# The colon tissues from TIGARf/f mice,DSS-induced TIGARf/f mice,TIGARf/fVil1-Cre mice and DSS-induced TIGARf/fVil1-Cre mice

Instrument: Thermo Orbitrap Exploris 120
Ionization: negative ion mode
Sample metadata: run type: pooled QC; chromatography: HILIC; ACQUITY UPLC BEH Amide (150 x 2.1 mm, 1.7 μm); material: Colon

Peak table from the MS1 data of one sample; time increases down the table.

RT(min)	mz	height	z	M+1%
0.96	431.2597	1.1e6	-	-
0.96	424.1771	9.8e5	-	-
0.96	315.1819	5.5e5	-	-
0.96	203.0020	5.5e5	-	-
0.96	216.8804	4.7e5	-	-
0.96	235.1704	4.7e5	-	-
0.96	242.1761	3.9e5	-	-
0.96	89.0244	3.0e5	-	-
0.96	190.8592	2.7e5	-	-
0.96	284.2676	2.4e5	-	-
0.97	580.3398	8.5e5	-	-
0.97	117.9287	8.4e5	-	-
0.97	240.0590	8.0e5	-	-
0.97	395.2436	6.7e5	-	-
0.97	415.2307	5.4e5	-	-
0.97	225.1109	4.7e5	-	-
0.97	371.0656	4.4e5	-	-
0.97	171.8853	4.3e5	-	-
0.97	421.1533	4.0e5	-	-
0.97	156.9908	3.7e5	-	-
0.97	379.1429	3.3e5	-	-
0.97	417.1060	3.1e5	-	-
0.97	144.8664	3.0e5	-	-
0.97	217.0721	1.3e6	-	-
0.97	75.2922	1.3e6	-	-
0.97	225.0253	1.1e6	-	-
0.97	285.1347	8.2e5	-	-
0.97	557.4066	7.5e5	1	46
0.97	241.0565	6.1e5	-	-
0.97	475.2368	5.8e5	-	-
0.97	234.1499	5.6e5	-	-
0.97	596.3342	5.5e5	-	-
0.97	120.0316	5.3e5	-	-
0.97	263.1654	4.7e5	-	-
0.97	439.1089	4.1e5	-	-
0.97	383.1555	3.9e5	-	-
0.97	118.9269	3.0e5	-	-
0.97	75.0088	2.9e5	-	-
0.98	410.1612	1.1e6	-	-
0.98	700.4357	1.0e6	-	-
0.98	299.0263	9.9e5	-	-
0.98	410.2211	7.3e5	-	-
0.98	401.0896	6.3e5	-	-
0.98	418.1048	5.9e5	-	-
0.98	908.4061	4.8e5	-	-
0.98	217.8782	3.8e5	-	-
0.98	499.3577	2.8e5	-	-
0.98	526.2806	1.1e6	-	-
0.98	263.1312	4.4e5	-	-
0.98	195.1389	4.4e5	-	-
0.98	563.3060	4.2e5	-	-
0.98	423.1613	4.0e5	-	-
0.98	445.2802	3.8e5	-	-
0.98	500.1080	3.3e5	-	-
0.99	248.1655	1.0e6	-	-
0.99	489.1903	8.1e5	-	-
0.99	483.3142	6.0e5	-	-
0.99	183.0128	5.8e5	-	-
0.99	203.0740	4.4e5	-	-
0.99	673.3572	3.8e5	-	-
0.99	495.1389	3.5e5	-	-
0.99	716.3645	6.6e5	-	-
0.99	465.3218	6.3e5	-	-
0.99	513.3092	4.9e5	-	-
0.99	172.9579	4.9e5	-	-
0.99	193.0269	4.7e5	-	-
0.99	136.9993	3.8e5	-	-
0.99	171.0219	2.7e5	-	-
1.00	244.8972	6.7e5	-	-
1.00	413.2458	6.4e5	-	-
1.00	134.8947	6.2e5	-	-
1.00	420.2747	5.6e5	-	-
1.00	495.3802	5.2e5	-	-
1.00	209.0675	5.2e5	-	-
1.00	193.0870	3.2e5	-	-
1.00	427.2848	2.8e5	-	-
1.00	360.7139	2.8e5	-	-
1.00	447.0633	2.8e5	-	-
1.00	397.2223	2.2e5	-	-
1.00	362.7137	2.1e5	-	-
1.00	295.8385	1.7e5	-	-
1.00	641.0902	1.5e5	-	-
1.00	157.0239	1.1e6	-	-
1.00	475.1746	7.4e5	-	-
1.00	337.1846	4.8e5	-	-
1.00	403.1943	4.8e5	-	-
1.00	259.1190	4.6e5	-	-
1.00	213.0153	3.5e5	-	-
1.00	198.9042	3.5e5	-	-
1.00	191.1077	3.1e5	-	-
1.00	409.1455	3.1e5	-	-
1.00	760.3915	3.0e5	-	-
1.00	459.2417	2.6e5	-	-
1.00	481.1232	2.5e5	-	-
1.00	275.0230	2.5e5	-	-
1.00	645.3265	2.3e5	-	-
1.00	167.0098	2.3e5	-	-
1.00	293.0702	2.2e5	-	-
1.00	314.9279	1.8e5	-	-
1.00	98.0247	1.7e5	-	-
